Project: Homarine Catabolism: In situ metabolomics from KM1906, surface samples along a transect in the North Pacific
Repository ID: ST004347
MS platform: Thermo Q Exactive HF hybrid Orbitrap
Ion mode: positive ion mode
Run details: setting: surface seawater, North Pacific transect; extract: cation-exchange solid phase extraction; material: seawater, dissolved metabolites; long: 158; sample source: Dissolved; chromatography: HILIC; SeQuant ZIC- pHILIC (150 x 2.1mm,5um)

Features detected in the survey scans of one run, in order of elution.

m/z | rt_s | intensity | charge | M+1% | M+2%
268.212 | 101 | 7.5e4 | - | - | -
216.123 | 101 | 5.5e4 | - | - | -
258.170 | 101 | 4.8e4 | - | - | -
332.147 | 101 | 4.5e4 | - | - | -
143.107 | 101 | 3.8e4 | - | - | -
186.185 | 101 | 3.5e4 | - | - | -
282.191 | 101 | 3.2e4 | - | - | -
233.079 | 102 | 8.3e4 | - | - | -
187.097 | 102 | 5.9e4 | - | - | -
182.027 | 102 | 4.4e4 | - | - | -
302.233 | 102 | 4.3e4 | - | - | -
288.217 | 102 | 4.2e4 | - | - | -
247.111 | 102 | 4.0e4 | - | - | -
264.160 | 102 | 2.7e4 | - | - | -
230.140 | 103 | 9.5e4 | - | - | -
145.122 | 103 | 9.5e4 | - | - | -
174.113 | 103 | 7.2e4 | - | - | -
177.112 | 103 | 6.6e4 | - | - | -
157.086 | 103 | 6.0e4 | - | - | -
237.091 | 103 | 5.5e4 | - | - | -
197.154 | 103 | 5.3e4 | - | - | -
214.144 | 103 | 5.3e4 | - | - | -
143.126 | 103 | 5.2e4 | - | - | -
173.165 | 103 | 4.2e4 | - | - | -
199.054 | 103 | 4.1e4 | - | - | -
207.138 | 103 | 3.9e4 | - | - | -
135.081 | 103 | 3.7e4 | - | - | -
111.067 | 103 | 3.6e4 | - | - | -
129.091 | 103 | 3.6e4 | - | - | -
222.134 | 103 | 3.4e4 | - | - | -
163.674 | 103 | 3.0e4 | - | - | -
249.160 | 104 | 7.4e4 | - | - | -
236.186 | 104 | 5.9e4 | - | - | -
255.102 | 104 | 5.5e4 | - | - | -
72.045 | 104 | 4.8e4 | - | - | -
179.107 | 104 | 4.6e4 | - | - | -
286.202 | 104 | 4.4e4 | - | - | -
318.028 | 104 | 4.2e4 | - | - | -
329.280 | 104 | 4.0e4 | - | - | -
136.112 | 104 | 3.9e4 | - | - | -
205.123 | 104 | 3.4e4 | - | - | -
189.091 | 104 | 3.4e4 | - | - | -
177.091 | 104 | 3.4e4 | - | - | -
290.233 | 104 | 3.4e4 | - | - | -
243.243 | 105 | 9.8e4 | - | - | -
111.045 | 105 | 8.6e4 | - | - | -
189.114 | 105 | 6.7e4 | - | - | -
227.164 | 105 | 6.3e4 | - | - | -
197.117 | 105 | 6.0e4 | - | - | -
363.175 | 105 | 6.0e4 | - | - | -
252.102 | 105 | 5.8e4 | - | - | -
353.936 | 105 | 5.4e4 | - | - | -
237.149 | 105 | 5.3e4 | - | - | -
181.086 | 105 | 5.0e4 | - | - | -
260.186 | 105 | 4.7e4 | - | - | -
298.202 | 105 | 4.5e4 | - | - | -
151.097 | 105 | 3.9e4 | - | - | -
127.112 | 105 | 3.9e4 | - | - | -
192.102 | 105 | 3.5e4 | - | - | -
179.128 | 106 | 1.0e5 | - | - | -
145.134 | 106 | 8.4e4 | - | - | -
182.081 | 106 | 7.6e4 | - | - | -
170.154 | 106 | 7.3e4 | - | - | -
254.223 | 106 | 6.7e4 | - | - | -
130.123 | 106 | 6.7e4 | - | - | -
227.566 | 106 | 6.2e4 | - | - | -
366.312 | 106 | 6.0e4 | - | - | -
268.155 | 106 | 5.7e4 | - | - | -
140.071 | 106 | 4.9e4 | - | - | -
290.196 | 106 | 4.2e4 | - | - | -
210.134 | 106 | 3.8e4 | - | - | -
150.092 | 107 | 9.2e4 | - | - | -
251.128 | 107 | 8.7e4 | - | - | -
137.096 | 107 | 7.1e4 | - | - | -
188.107 | 107 | 5.6e4 | - | - | -
99.045 | 107 | 3.7e4 | - | - | -
123.560 | 107 | 3.2e4 | - | - | -
120.081 | 107 | 2.7e4 | - | - | -
154.123 | 108 | 9.1e4 | - | - | -
476.307 | 108 | 8.9e4 | - | - | -
140.127 | 108 | 7.7e4 | - | - | -
86.097 | 108 | 7.3e4 | - | - | -
166.123 | 108 | 7.2e4 | - | - | -
221.075 | 108 | 6.1e4 | - | - | -
93.041 | 108 | 5.9e4 | - | - | -
184.819 | 108 | 5.7e4 | - | - | -
204.123 | 108 | 5.2e4 | - | - | -
222.149 | 108 | 4.6e4 | - | - | -
201.112 | 108 | 4.3e4 | - | - | -
316.248 | 108 | 4.2e4 | - | - | -
135.117 | 108 | 4.1e4 | - | - | -
133.101 | 108 | 4.0e4 | - | - | -
209.139 | 108 | 3.9e4 | - | - | -
180.139 | 108 | 3.8e4 | - | - | -
177.128 | 108 | 3.8e4 | - | - | -
141.114 | 109 | 9.1e4 | - | - | -
226.144 | 109 | 8.3e4 | - | - | -
220.134 | 109 | 8.2e4 | - | - | -
354.312 | 109 | 6.7e4 | - | - | -
239.212 | 109 | 6.3e4 | - | - | -
318.239 | 109 | 5.8e4 | - | - | -
164.107 | 109 | 5.8e4 | - | - | -
193.134 | 109 | 4.8e4 | - | - | -
147.081 | 109 | 4.2e4 | - | - | -
201.160 | 109 | 4.2e4 | - | - | -
286.213 | 109 | 4.2e4 | - | - | -
84.081 | 109 | 3.5e4 | - | - | -
112.051 | 109 | 3.4e4 | - | - | -
305.174 | 109 | 2.9e4 | - | - | -
300.170 | 109 | 1.0e5 | - | - | -
179.092 | 109 | 9.7e4 | - | - | -
381.348 | 109 | 8.2e4 | - | - | -
232.155 | 109 | 7.1e4 | - | - | -
165.102 | 109 | 6.3e4 | - | - | -
173.117 | 109 | 5.4e4 | - | - | -
124.112 | 109 | 5.1e4 | - | - | -
218.175 | 109 | 4.2e4 | - | - | -
274.202 | 110 | 9.9e4 | - | - | -
274.274 | 110 | 8.7e4 | - | - | -
121.102 | 110 | 7.8e4 | - | - | -
229.191 | 110 | 7.2e4 | - | - | -
286.157 | 110 | 6.6e4 | - | - | -
183.524 | 110 | 6.0e4 | - | - | -
242.223 | 110 | 5.2e4 | - | - | -
215.088 | 110 | 4.7e4 | - | - | -
81.071 | 110 | 4.4e4 | - | - | -
160.133 | 110 | 4.2e4 | - | - | -
153.128 | 110 | 3.8e4 | - | - | -
139.076 | 111 | 9.3e4 | - | - | -
182.118 | 111 | 8.5e4 | - | - | -
176.107 | 111 | 8.4e4 | - | - | -
223.154 | 111 | 7.9e4 | - | - | -
139.112 | 111 | 7.9e4 | - | - | -
159.113 | 111 | 7.6e4 | - | - | -
127.076 | 111 | 6.1e4 | - | - | -
358.202 | 111 | 5.9e4 | - | - | -
302.185 | 111 | 5.3e4 | - | - | -
299.162 | 111 | 4.8e4 | - | - | -
208.133 | 111 | 4.3e4 | - | - | -
301.178 | 111 | 4.3e4 | - | - | -
156.081 | 112 | 7.4e4 | - | - | -
369.135 | 112 | 7.1e4 | - | - | -
324.167 | 112 | 5.6e4 | - | - | -
228.160 | 112 | 5.3e4 | - | - | -
284.175 | 112 | 5.1e4 | - | - | -
172.076 | 112 | 4.7e4 | - | - | -
207.138 | 112 | 4.7e4 | - | - | -
314.181 | 112 | 4.2e4 | - | - | -
132.122 | 112 | 3.9e4 | - | - | -
298.157 | 113 | 6.4e4 | - | - | -
144.928 | 113 | 5.5e4 | - | - | -
327.202 | 113 | 5.0e4 | - | - | -
84.058 | 113 | 4.5e4 | - | - | -
227.563 | 113 | 4.5e4 | - | - | -
103.076 | 113 | 3.3e4 | - | - | -
346.175 | 114 | 9.7e4 | - | - | -
348.249 | 114 | 8.8e4 | - | - | -
122.060 | 114 | 5.9e4 | - | - | -
343.215 | 114 | 5.1e4 | - | - | -
168.946 | 114 | 4.2e4 | - | - | -
139.988 | 114 | 4.1e4 | - | - | -
270.113 | 114 | 3.8e4 | - | - | -
208.170 | 114 | 3.1e4 | - | - | -
111.067 | 114 | 2.5e4 | - | - | -
152.107 | 115 | 9.5e4 | - | - | -
144.081 | 115 | 6.9e4 | - | - | -
392.288 | 115 | 3.5e4 | - | - | -
293.150 | 115 | 2.9e4 | - | - | -
270.076 | 115 | 2.6e4 | - | - | -
150.113 | 115 | 2.0e4 | - | - | -
121.029 | 116 | 9.6e4 | - | - | -
125.060 | 116 | 8.3e4 | - | - | -
315.149 | 116 | 5.2e4 | - | - | -
114.105 | 116 | 4.1e4 | - | - | -
288.113 | 116 | 3.5e4 | - | - | -
270.155 | 116 | 3.4e4 | - | - | -
110.072 | 116 | 2.9e4 | - | - | -
150.128 | 116 | 2.7e4 | - | - | -
283.176 | 117 | 9.1e4 | - | - | -
186.149 | 117 | 8.6e4 | - | - | -
199.144 | 117 | 6.0e4 | - | - | -
254.175 | 117 | 5.4e4 | - | - | -
292.236 | 117 | 4.9e4 | - | - | -
133.101 | 117 | 3.4e4 | - | - | -
256.060 | 117 | 3.0e4 | - | - | -
229.155 | 118 | 9.2e4 | - | - | -
169.134 | 118 | 3.2e4 | - | - | -
105.044 | 118 | 2.9e4 | - | - | -
125.096 | 119 | 9.6e4 | - | - | -
85.066 | 119 | 6.2e4 | - | - | -
121.086 | 119 | 6.1e4 | - | - | -
198.055 | 119 | 4.5e4 | - | - | -
284.161 | 119 | 2.9e4 | - | - | -
232.191 | 119 | 2.7e4 | - | - | -
112.113 | 119 | 2.3e4 | - | - | -
343.296 | 120 | 6.5e4 | - | - | -
145.076 | 120 | 3.3e4 | - | - | -
128.144 | 120 | 3.1e4 | - | - | -
123.097 | 120 | 3.1e4 | - | - | -
88.051 | 120 | 2.8e4 | - | - | -
296.171 | 120 | 2.8e4 | - | - | -
216.066 | 120 | 2.6e4 | - | - | -
196.134 | 120 | 2.5e4 | - | - | -
149.096 | 120 | 7.4e4 | - | - | -
220.155 | 120 | 6.5e4 | - | - | -
225.110 | 120 | 4.7e4 | - | - | -
168.066 | 120 | 4.6e4 | - | - | -
177.103 | 120 | 3.3e4 | - | - | -
107.061 | 120 | 2.5e4 | - | - | -
428.276 | 120 | 2.3e4 | - | - | -
384.359 | 121 | 3.5e4 | - | - | -
318.028 | 121 | 3.2e4 | - | - | -
174.092 | 121 | 2.6e4 | - | - | -
71.069 | 121 | 2.5e4 | - | - | -
313.176 | 121 | 2.5e4 | - | - | -
292.212 | 121 | 1.9e4 | - | - | -
192.066 | 122 | 4.3e4 | - | - | -
75.094 | 122 | 2.4e4 | - | - | -
207.018 | 122 | 2.1e4 | - | - | -
211.087 | 123 | 8.4e4 | - | - | -
185.129 | 123 | 5.8e4 | - | - | -
215.139 | 123 | 4.3e4 | - | - | -
284.206 | 123 | 2.2e4 | - | - | -
191.092 | 124 | 3.8e4 | - | - | -
244.264 | 124 | 3.2e4 | - | - | -
347.181 | 124 | 2.6e4 | - | - | -
248.129 | 124 | 2.3e4 | - | - | -
196.076 | 124 | 2.2e4 | - | - | -
172.040 | 125 | 9.6e4 | - | - | -
251.137 | 125 | 8.2e4 | - | - | -
127.039 | 125 | 5.1e4 | - | - | -
138.085 | 125 | 3.2e4 | - | - | -
155.070 | 125 | 3.1e4 | - | - | -
110.097 | 125 | 2.7e4 | - | - | -
133.106 | 126 | 3.2e4 | - | - | -
153.066 | 126 | 2.6e4 | - | - | -
312.041 | 126 | 2.2e4 | - | - | -
354.994 | 126 | 2.2e4 | - | - | -
221.092 | 126 | 2.2e4 | - | - | -
339.088 | 126 | 1.9e4 | - | - | -
115.089 | 127 | 7.1e4 | - | - | -
182.139 | 127 | 5.7e4 | - | - | -
284.978 | 127 | 5.6e4 | - | - | -
181.134 | 127 | 3.6e4 | - | - | -
177.112 | 127 | 3.6e4 | - | - | -
354.052 | 127 | 3.2e4 | - | - | -
157.076 | 127 | 3.2e4 | - | - | -
113.060 | 127 | 2.9e4 | - | - | -
192.096 | 127 | 2.6e4 | - | - | -
72.045 | 127 | 2.4e4 | - | - | -
160.097 | 127 | 2.3e4 | - | - | -
143.118 | 128 | 9.8e4 | - | - | -
160.076 | 128 | 8.3e4 | - | - | -
240.181 | 128 | 7.3e4 | - | - | -
344.208 | 128 | 6.9e4 | - | - | -
141.102 | 128 | 6.7e4 | - | - | -
256.202 | 128 | 5.1e4 | - | - | -
340.259 | 128 | 3.5e4 | - | - | -
453.344 | 128 | 3.5e4 | - | - | -
134.071 | 128 | 2.4e4 | - | - | -
116.053 | 128 | 2.2e4 | - | - | -
360.181 | 128 | 2.1e4 | - | - | -
218.176 | 128 | 2.0e4 | - | - | -
289.122 | 129 | 7.8e4 | - | - | -
184.097 | 129 | 6.6e4 | - | - | -
159.113 | 129 | 3.3e4 | - | - | -
358.234 | 129 | 2.4e4 | - | - | -
388.212 | 129 | 1.8e4 | - | - | -
77.039 | 129 | 1.8e4 | - | - | -
134.090 | 130 | 6.2e4 | - | - | -
452.116 | 130 | 5.6e4 | - | - | -
435.090 | 130 | 5.3e4 | - | - | -
264.115 | 130 | 5.0e4 | - | - | -
440.045 | 130 | 4.8e4 | - | - | -
113.079 | 130 | 4.3e4 | - | - | -
167.118 | 130 | 4.2e4 | - | - | -
142.061 | 130 | 3.6e4 | - | - | -
457.072 | 130 | 3.3e4 | - | - | -
278.196 | 130 | 2.2e4 | - | - | -
490.058 | 131 | 9.0e4 | - | - | -
136.100 | 131 | 8.2e4 | - | - | -
312.230 | 131 | 3.9e4 | - | - | -
181.026 | 132 | 6.8e4 | - | - | -
466.983 | 132 | 6.5e4 | - | - | -
131.061 | 132 | 5.5e4 | - | - | -
264.066 | 132 | 4.9e4 | - | - | -
275.233 | 132 | 4.3e4 | - | - | -
138.055 | 133 | 5.6e4 | - | - | -
172.076 | 133 | 5.2e4 | - | - | -
106.066 | 133 | 2.8e4 | - | - | -
137.096 | 133 | 7.9e4 | - | - | -
234.170 | 133 | 7.8e4 | - | - | -
161.071 | 133 | 7.4e4 | - | - | -
225.135 | 133 | 6.6e4 | - | - | -
116.017 | 133 | 6.4e4 | - | - | -
116.071 | 133 | 6.3e4 | - | - | -
246.170 | 133 | 6.2e4 | - | - | -
271.957 | 133 | 5.3e4 | - | - | -
140.071 | 133 | 4.8e4 | - | - | -
244.155 | 133 | 4.6e4 | - | - | -
262.144 | 133 | 4.4e4 | - | - | -
223.108 | 133 | 4.2e4 | - | - | -
243.134 | 133 | 3.5e4 | - | - | -
163.087 | 133 | 3.3e4 | - | - | -
268.155 | 133 | 3.2e4 | - | - | -
201.124 | 133 | 2.6e4 | - | - | -
150.085 | 134 | 1.0e5 | - | - | -
142.086 | 134 | 9.6e4 | - | - | -
245.150 | 134 | 9.5e4 | - | - | -
264.181 | 134 | 8.8e4 | - | - | -
290.208 | 134 | 8.8e4 | - | - | -
198.113 | 134 | 8.3e4 | - | - | -
208.097 | 134 | 8.3e4 | - | - | -
195.113 | 134 | 8.2e4 | - | - | -
137.071 | 134 | 8.2e4 | - | - | -
195.134 | 134 | 7.9e4 | - | - | -
223.087 | 134 | 7.6e4 | - | - | -
141.091 | 134 | 7.5e4 | - | - | -
225.066 | 134 | 7.5e4 | - | - | -
93.070 | 134 | 7.4e4 | - | - | -
211.108 | 134 | 7.4e4 | - | - | -
183.113 | 134 | 7.3e4 | - | - | -
256.166 | 134 | 7.2e4 | - | - | -
254.046 | 134 | 7.2e4 | - | - | -
198.055 | 134 | 7.2e4 | - | - | -
222.113 | 134 | 7.0e4 | - | - | -
133.086 | 134 | 7.0e4 | - | - | -
192.102 | 134 | 6.9e4 | - | - | -
315.301 | 134 | 6.9e4 | - | - | -
249.124 | 134 | 6.6e4 | - | - | -
181.097 | 134 | 6.3e4 | - | - | -
204.123 | 134 | 6.3e4 | - | - | -
127.087 | 134 | 6.2e4 | - | - | -
167.082 | 134 | 6.2e4 | - | - | -
237.124 | 134 | 6.0e4 | - | - | -
212.128 | 134 | 6.0e4 | - | - | -
183.102 | 134 | 6.0e4 | - | - | -
205.098 | 134 | 5.9e4 | - | - | -
242.045 | 134 | 5.9e4 | - | - | -
213.124 | 134 | 5.8e4 | - | - | -
216.066 | 134 | 5.7e4 | - | - | -
169.098 | 134 | 5.5e4 | - | - | -
196.097 | 134 | 5.4e4 | - | - | -
218.139 | 134 | 5.2e4 | - | - | -
224.128 | 134 | 5.0e4 | - | - | -
165.091 | 134 | 4.9e4 | - | - | -
225.124 | 134 | 4.9e4 | - | - | -
173.117 | 134 | 4.9e4 | - | - | -
223.144 | 134 | 4.7e4 | - | - | -
129.103 | 134 | 4.6e4 | - | - | -
229.119 | 134 | 4.4e4 | - | - | -
256.155 | 134 | 4.4e4 | - | - | -
236.128 | 134 | 4.4e4 | - | - | -
347.181 | 134 | 4.4e4 | - | - | -
210.113 | 134 | 4.3e4 | - | - | -
178.087 | 134 | 4.3e4 | - | - | -
182.081 | 134 | 4.2e4 | - | - | -
173.129 | 134 | 4.2e4 | - | - | -
199.108 | 134 | 4.2e4 | - | - | -
216.123 | 134 | 4.0e4 | - | - | -
170.081 | 134 | 3.8e4 | - | - | -
160.097 | 134 | 3.7e4 | - | - | -
228.160 | 134 | 3.7e4 | - | - | -
193.097 | 134 | 3.7e4 | - | - | -
171.055 | 134 | 3.6e4 | - | - | -
164.071 | 134 | 3.6e4 | - | - | -
217.155 | 134 | 3.6e4 | - | - | -
240.123 | 134 | 3.5e4 | - | - | -
155.082 | 134 | 3.5e4 | - | - | -
206.118 | 134 | 3.4e4 | - | - | -
242.139 | 134 | 3.3e4 | - | - | -
304.176 | 134 | 3.2e4 | - | - | -
140.144 | 134 | 3.1e4 | - | - | -
164.107 | 134 | 3.1e4 | - | - | -
140.082 | 134 | 3.0e4 | - | - | -
183.150 | 134 | 3.0e4 | - | - | -
221.129 | 134 | 2.9e4 | - | - | -
293.159 | 135 | 1.0e5 | - | - | -
248.164 | 135 | 1.0e5 | - | - | -
169.086 | 135 | 9.1e4 | - | - | -
197.071 | 135 | 9.0e4 | - | - | -
230.970 | 135 | 7.6e4 | - | - | -
152.071 | 135 | 7.6e4 | - | - | -
232.155 | 135 | 7.5e4 | - | - | -
209.129 | 135 | 6.6e4 | - | - | -
157.086 | 135 | 6.4e4 | - | - | -
213.066 | 135 | 6.4e4 | - | - | -
201.066 | 135 | 6.2e4 | - | - | -
271.997 | 135 | 5.8e4 | - | - | -
180.066 | 135 | 5.2e4 | - | - | -
191.084 | 135 | 4.4e4 | - | - | -
128.071 | 135 | 4.3e4 | - | - | -
236.092 | 135 | 4.1e4 | - | - | -
149.071 | 135 | 4.0e4 | - | - | -
276.157 | 135 | 3.8e4 | - | - | -
207.113 | 135 | 3.7e4 | - | - | -
179.082 | 135 | 3.2e4 | - | - | -
109.077 | 135 | 3.0e4 | - | - | -
148.112 | 135 | 2.6e4 | - | - | -
111.045 | 135 | 2.6e4 | - | - | -
